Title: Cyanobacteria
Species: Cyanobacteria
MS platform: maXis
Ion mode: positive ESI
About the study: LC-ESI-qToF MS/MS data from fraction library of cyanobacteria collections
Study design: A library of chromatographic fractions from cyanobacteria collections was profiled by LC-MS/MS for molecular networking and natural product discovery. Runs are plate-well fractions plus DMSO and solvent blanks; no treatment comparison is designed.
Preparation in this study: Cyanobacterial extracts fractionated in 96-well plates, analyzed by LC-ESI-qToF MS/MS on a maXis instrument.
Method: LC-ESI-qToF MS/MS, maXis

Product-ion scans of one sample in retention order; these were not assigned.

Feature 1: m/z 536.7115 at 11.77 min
    226.954|100
    284.296|97
    362.924|87
    520.577|63
    294.953|55
    503.386|51
    471.792|49
    465.212|46
    259.133|44
    265.959|44
    336.802|44
    534.570|44
    399.237|43
    475.434|43
    522.587|43
    534.838|43
    336.922|42
    533.840|42

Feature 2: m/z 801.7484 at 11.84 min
    226.951|100
    521.316|34
    799.537|24
    430.912|22
    362.922|18
    158.962|15
    522.306|13
    565.024|12
    265.962|11
    739.748|11
    585.322|11
    216.917|10
    377.277|10
    598.849|10
    498.897|9
    671.643|9
    272.204|9
    491.339|9

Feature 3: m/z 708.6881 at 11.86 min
    495.265|100
    663.453|61
    664.461|35
    551.329|34
    552.331|30
    439.201|30
    496.269|29
    607.386|18
    497.271|15
    440.207|13
    608.396|12
    665.458|12
    226.953|12
    705.464|9
    158.966|7
    371.170|7
    469.869|7
    106.956|7

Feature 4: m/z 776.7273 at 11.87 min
    497.306|100
    226.950|88
    118.119|83
    519.291|78
    520.299|75
    774.884|45
    415.947|33
    611.905|31
    498.318|30
    241.269|30
    445.278|30
    186.049|29
    205.199|29
    773.560|29
    122.094|28
    337.285|27
    526.342|27
    568.904|27

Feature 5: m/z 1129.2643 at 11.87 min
    466.534|100
    467.539|53
    430.911|22
    468.540|21
    158.962|18
    226.949|12
    447.918|8
    316.941|7
    498.910|7
    310.945|7
    685.471|7
    775.532|7
    990.872|7
    242.932|6
    275.203|6
    793.784|6
    829.796|6
    991.786|6

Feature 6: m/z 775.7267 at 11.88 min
    497.307|100
    519.293|92
    520.298|35
    498.322|23
    430.916|21
    313.271|20
    226.954|19
    772.844|16
    235.125|15
    773.568|14
    551.331|13
    554.358|12
    80.954|12
    336.250|12
    118.120|11
    111.090|11
    359.834|11
    707.531|11

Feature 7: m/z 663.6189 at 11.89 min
    495.266|100
    439.202|64
    226.953|47
    607.385|41
    496.272|35
    551.322|25
    430.920|24
    440.203|21
    441.209|19
    384.150|18
    383.139|18
    608.392|16
    661.439|16
    497.267|15
    586.536|12
    362.924|11
    158.962|10
    495.330|10

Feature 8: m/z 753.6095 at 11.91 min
    685.436|100
    686.438|33
    710.378|23
    687.442|19
    709.378|15
    712.376|9
    226.951|9
    711.380|8
    683.491|6
    686.513|6
    663.460|5
    362.926|5
    660.936|4
    705.480|4
    271.241|4
    363.208|4
    208.957|4
    684.497|4

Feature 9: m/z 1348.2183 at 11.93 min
    685.436|100
    686.438|59
    687.443|23
    498.903|7
    226.947|7
    321.702|5
    682.527|5
    430.914|4
    1041.527|4
    684.342|4
    362.930|4
    431.936|4
    1091.886|4
    388.160|3
    580.337|3
    770.862|3
    931.695|3
    1009.934|3

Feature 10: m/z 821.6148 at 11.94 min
    685.434|100
    686.437|42
    226.952|34
    687.440|25
    161.105|21
    430.912|15
    157.085|13
    685.593|11
    243.947|10
    488.342|10
    175.940|9
    226.924|9
    380.341|8
    733.583|8
    357.141|8
    543.423|8
    688.439|8
    164.145|8

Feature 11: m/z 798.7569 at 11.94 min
    136.112|100
    226.951|46
    686.440|36
    685.430|29
    137.113|27
    523.319|26
    430.909|20
    519.290|17
    133.072|16
    521.304|13
    498.904|13
    352.893|13
    795.854|12
    200.956|11
    466.333|11
    789.904|11
    596.913|10
    138.093|10

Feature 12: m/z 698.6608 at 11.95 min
    226.951|100
    430.914|59
    566.884|30
    294.941|20
    634.874|14
    227.954|13
    257.183|10
    498.902|10
    635.462|10
    362.930|9
    695.710|8
    363.945|8
    643.038|8
    423.259|8
    681.508|8
    390.874|8
    556.844|8
    666.477|7

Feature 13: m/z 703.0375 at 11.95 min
    226.951|100
    430.912|95
    701.408|76
    663.452|44
    158.965|42
    362.925|29
    495.270|28
    294.937|19
    498.899|19
    566.884|19
    551.324|17
    439.212|17
    431.918|12
    699.491|12
    607.387|11
    591.403|9
    685.429|9
    311.204|8

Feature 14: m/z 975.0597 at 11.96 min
    226.951|100
    362.924|52
    702.867|28
    309.133|24
    430.910|24
    294.939|23
    838.839|21
    770.846|19
    703.873|16
    566.893|14
    466.537|12
    839.837|12
    315.100|12
    775.528|10
    494.559|10
    685.438|10
    551.335|10
    227.949|10

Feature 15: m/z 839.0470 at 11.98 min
    226.950|100
    362.925|32
    430.914|30
    498.898|26
    566.884|26
    634.874|23
    702.863|20
    173.076|14
    158.967|14
    294.950|13
    175.120|11
    635.884|10
    296.990|10
    770.844|9
    836.602|8
    333.869|8
    512.236|8
    644.440|7

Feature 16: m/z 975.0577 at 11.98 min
    226.952|100
    430.914|66
    362.925|38
    702.858|31
    770.847|28
    838.833|26
    309.123|19
    906.819|17
    158.961|16
    227.953|13
    498.914|13
    206.093|11
    566.889|11
    634.866|11
    487.113|10
    351.033|9
    507.155|9
    494.564|9

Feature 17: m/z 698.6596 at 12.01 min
    226.951|100
    430.912|59
    566.883|52
    498.907|27
    696.650|19
    465.314|16
    158.963|15
    294.938|13
    311.314|13
    362.925|12
    179.110|12
    311.281|12
    99.884|11
    631.558|11
    278.985|11
    447.909|11
    438.289|10
    287.190|9

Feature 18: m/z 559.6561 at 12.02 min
    352.903|100
    226.948|93
    354.906|92
    557.437|91
    218.921|72
    386.676|69
    517.534|65
    371.180|64
    422.972|63
    527.589|61
    158.964|60
    240.880|59
    544.536|55
    385.175|52
    252.998|51
    557.807|48
    136.115|47

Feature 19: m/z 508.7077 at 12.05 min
    226.952|100
    439.149|72
    254.282|56
    505.344|51
    152.144|49
    502.878|43
    238.957|37
    466.507|36
    373.162|35
    158.963|35
    229.102|35
    468.967|34
    495.681|34
    371.216|33
    256.310|32
    499.867|32
    507.126|32
    441.291|31

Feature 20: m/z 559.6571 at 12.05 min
    557.440|100
    516.501|89
    218.933|84
    158.964|65
    493.121|65
    556.812|63
    556.601|59
    513.373|55
    557.359|55
    427.132|53
    434.450|53
    524.824|53
    517.271|51
    422.871|50
    143.089|49
    294.951|49
    156.985|47
    355.068|47

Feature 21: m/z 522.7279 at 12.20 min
    520.582|100
    226.951|18
    270.316|17

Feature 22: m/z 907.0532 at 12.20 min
    226.952|100
    430.913|30
    634.880|29
    702.864|28
    770.855|28
    362.930|24
    158.968|12
    566.886|11
    838.844|11
    903.556|10
    494.565|10
    635.880|9
    295.950|9
    498.917|9
    227.955|9
    771.860|9
    635.283|8
    592.271|8

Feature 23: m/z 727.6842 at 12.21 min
    685.438|100
    686.439|52
    687.445|16
    226.953|4
    362.919|3
    725.089|3
    116.080|3
    387.808|3
    573.985|3
    144.928|3
    691.896|3
    521.352|3
    686.587|2
    133.089|2
    688.444|2
    705.953|2
    208.141|2
    590.558|2

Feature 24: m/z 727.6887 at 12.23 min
    685.435|100
    686.438|78
    687.443|18
    226.951|5
    685.585|4
    688.444|4
    704.442|4
    725.061|3
    238.825|3
    724.905|3
    307.164|3
    697.527|3
    688.010|3
    303.198|3
    628.590|3
    322.892|3
    488.873|3
    583.361|3

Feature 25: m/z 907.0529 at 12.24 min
    226.951|100
    634.879|25
    702.868|18
    362.924|17
    430.914|15
    158.961|14
    770.859|12
    838.837|10
    635.874|9
    703.866|7
    498.903|7
    904.575|7
    97.100|7
    566.880|7
    771.865|6
    106.955|6
    704.887|6
    397.141|6

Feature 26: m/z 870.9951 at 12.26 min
    226.951|100
    430.910|39
    362.926|27
    566.884|24
    158.964|16
    801.556|15
    867.555|12
    583.370|11
    562.870|10
    431.909|10
    702.866|10
    866.760|10
    802.556|10
    358.940|10
    420.892|10
    294.951|9
    321.941|9
    541.851|9

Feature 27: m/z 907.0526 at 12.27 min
    226.951|100
    362.929|29
    634.876|29
    770.846|18
    498.902|16
    702.864|12
    566.893|11
    430.916|10
    158.963|8
    227.951|7
    839.834|7
    771.860|6
    245.108|6
    524.846|6
    569.365|6
    200.982|5
    838.835|5
    872.628|5

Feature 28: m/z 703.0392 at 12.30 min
    226.951|100
    158.964|69
    430.915|66
    498.902|41
    566.884|37
    362.927|28
    431.915|15
    701.402|13
    494.572|13
    227.957|11
    432.923|11
    298.916|9
    636.433|9
    466.538|9
    500.940|8
    701.521|8
    664.778|8
    699.490|8

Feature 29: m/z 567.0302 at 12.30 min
    226.952|100
    362.926|74
    158.962|56
    430.912|32
    294.940|24
    520.584|12
    525.402|10
    363.931|9
    282.322|8
    521.598|8
    297.342|8
    494.564|8
    162.941|7
    296.339|7
    90.975|7
    216.935|7
    254.280|7
    563.597|7

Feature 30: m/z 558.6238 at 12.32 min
    362.938|100
    330.848|93
    555.347|75
    333.281|63
    175.956|62
    431.923|55
    475.786|55
    312.884|48
    251.175|47
    355.026|47
    529.313|47
    294.937|45
    513.372|45
    261.113|43
    354.099|43
    354.892|43
    555.542|43
    171.060|42
